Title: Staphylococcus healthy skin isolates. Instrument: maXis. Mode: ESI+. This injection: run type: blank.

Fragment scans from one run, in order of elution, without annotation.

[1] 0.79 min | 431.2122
115.084	9
168.083	8
169.140	16
170.093	8
183.110	7
185.092	21
186.090	8
187.067	7
199.069	12
203.093	10
228.108	7
229.151	8
235.094	22
245.087	11
314.126	8
332.142	74
371.051	7
431.212	100

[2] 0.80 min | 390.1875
157.163	13
189.116	11
205.000	19
215.139	64
241.081	25
243.021	12
243.099	20
243.133	100
244.130	26
263.159	11
275.103	12
275.146	11
277.100	31
279.157	13
343.129	13
355.181	12
372.181	17
390.193	76

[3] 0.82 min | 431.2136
86.094	15
148.062	12
170.043	10
183.112	10
185.098	36
187.077	12
189.116	14
197.129	30
202.083	11
203.102	15
217.088	16
219.104	10
284.163	25
316.101	11
332.147	36
369.148	11
396.379	11
431.217	100

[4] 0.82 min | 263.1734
102.055	54
114.088	52
125.970	44
147.920	56
150.041	45
157.108	45
157.130	77
158.131	92
169.136	43
185.128	100
210.112	60
227.115	57
233.092	62
234.033	52
234.928	42
243.118	57
244.146	54
244.174	79

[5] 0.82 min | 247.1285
88.041	16
93.061	24
104.051	23
120.085	23
141.104	13
166.085	22
182.100	33
187.098	9
189.130	36
194.139	28
201.120	35
201.969	20
202.128	16
211.112	31
229.120	15
247.132	100

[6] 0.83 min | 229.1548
106.051	3
111.093	5
113.037	3
132.089	5
132.108	4
136.932	3
141.106	4
153.102	4
169.046	4
169.099	7
181.100	10
183.153	4
201.125	2
210.091	3
211.105	23
212.092	3
212.112	3
229.157	100

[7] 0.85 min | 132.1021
84.084	14
86.095	25
122.022	3
132.105	100

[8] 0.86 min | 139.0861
94.053	9
98.057	11
108.069	10
109.074	18
110.886	4
121.076	13
139.088	100

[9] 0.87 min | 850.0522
230.139	4
236.965	5
245.935	3
246.917	7
248.916	11
299.927	9
319.929	5
357.942	3
451.969	4
471.942	3
543.966	4
563.965	12
675.966	18
681.079	4
808.003	100
808.950	7
808.988	8
850.051	41

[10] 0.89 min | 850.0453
229.155	11
236.948	4
299.929	4
319.934	6
431.971	5
451.949	8
543.973	7
583.976	5
648.946	4
675.916	7
675.992	10
693.969	4
807.921	12
808.000	100
808.921	5
808.973	12
809.015	24
850.047	28

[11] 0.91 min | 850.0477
175.986	7
209.958	5
229.154	6
245.939	7
320.917	5
357.946	6
431.949	5
543.948	10
563.965	5
675.957	10
694.015	5
696.000	6
715.905	5
807.720	5
807.844	8
808.000	100
809.006	21
850.047	52

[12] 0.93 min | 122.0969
105.071	100
106.075	7
113.963	10

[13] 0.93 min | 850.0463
175.994	5
227.927	7
228.906	5
234.976	6
246.916	4
248.915	5
339.947	6
460.966	5
471.961	5
563.955	8
675.976	17
676.006	13
695.981	5
790.043	4
807.861	5
808.010	100
809.006	27
850.050	34

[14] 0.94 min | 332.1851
85.047	19
86.098	22
123.094	19
181.017	27
187.144	28
195.065	19
201.070	16
211.144	39
214.154	25
215.135	37
219.096	29
233.116	16
243.132	100
264.101	16
271.054	17
291.063	22
299.076	26
314.092	25

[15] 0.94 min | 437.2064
155.070	10
167.996	10
178.058	8
181.110	12
203.105	100
207.112	7
232.961	9
243.192	14
253.098	7
261.142	9
271.127	10
292.133	7
311.095	9
332.152	9
383.115	9
420.059	12
435.229	8
437.202	16

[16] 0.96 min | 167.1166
84.963	90
111.118	73
120.075	68
139.125	53
141.113	100
143.992	67

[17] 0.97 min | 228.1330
85.031	45
141.098	20
163.938	30
164.063	40
169.099	100
181.088	24
183.119	29
183.149	39
186.953	19
193.163	30
195.087	28
209.086	35
211.058	23
211.106	59

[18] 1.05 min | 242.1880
170.107	12
193.058	9
197.127	9
204.132	12
215.144	16
219.983	11
225.128	18
225.161	43
226.153	17
226.177	14
242.191	100

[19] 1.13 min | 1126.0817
146.063	3
170.059	3
188.071	51
189.076	6
205.048	6
205.097	100
205.133	2
206.098	17
208.104	2
244.133	2
789.975	4
922.004	27
923.016	5

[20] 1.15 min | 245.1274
120.077	16
132.099	16
172.109	13
182.118	13
185.126	14
189.803	5
201.122	12
207.096	11
217.143	14
226.124	11
245.128	100

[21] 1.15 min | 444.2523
147.076	8
204.078	10
205.128	7
213.068	15
213.087	8
218.148	7
220.137	9
230.114	57
231.114	7
234.024	8
244.131	100
245.134	10
267.021	10
283.135	9
288.118	13
347.140	7
369.213	10
414.032	12

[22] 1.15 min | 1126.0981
159.085	5
188.023	6
188.071	43
203.048	3
205.039	3
205.097	100
206.048	3
206.100	17
207.105	4
301.919	3
523.847	3
565.964	2
677.985	3
786.642	3
789.940	3
921.844	4
922.009	22
923.021	7

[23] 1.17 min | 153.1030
107.084	22
113.962	25
135.089	16
136.037	19
153.100	100

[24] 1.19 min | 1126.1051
144.071	3
188.072	45
189.051	3
189.073	6
203.093	2
204.924	2
205.097	100
206.100	11
227.068	2
321.921	3
327.965	2
672.101	2
790.006	4
921.913	7
922.012	28
923.014	5

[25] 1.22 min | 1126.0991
188.069	36
189.073	3
190.079	3
205.057	6
205.098	100
206.063	4
206.098	7
248.902	2
565.956	2
677.974	3
790.007	2
921.848	2
921.914	4
922.010	22
923.005	11
936.739	2

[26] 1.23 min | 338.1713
102.055	100
103.061	17
130.053	26
148.062	76
199.145	18
213.093	16
217.097	18
241.071	18
241.137	17
258.168	17
269.118	23
270.116	21
286.151	58
287.071	17
312.207	18
316.987	18
331.121	16
338.172	16

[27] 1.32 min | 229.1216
86.097	67
106.053	80
116.056	72
118.079	46
125.067	45
141.065	64
141.091	51
146.966	91
169.096	63
181.094	100
183.106	74
183.155	45
211.084	66
211.112	70
211.170	70
223.046	92

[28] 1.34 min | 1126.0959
188.070	34
189.074	4
205.097	100
206.101	13
677.973	2
922.012	18
922.997	4

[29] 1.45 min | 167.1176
84.962	41
100.989	14
124.079	36
167.117	100

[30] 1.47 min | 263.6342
85.047	22
86.093	30
90.055	49
110.069	100
157.116	55
157.134	30
185.130	35
188.075	37
196.073	18
197.125	21
199.122	34
213.984	29
227.109	72
229.115	24
240.997	30
251.152	36
254.139	37
255.133	31
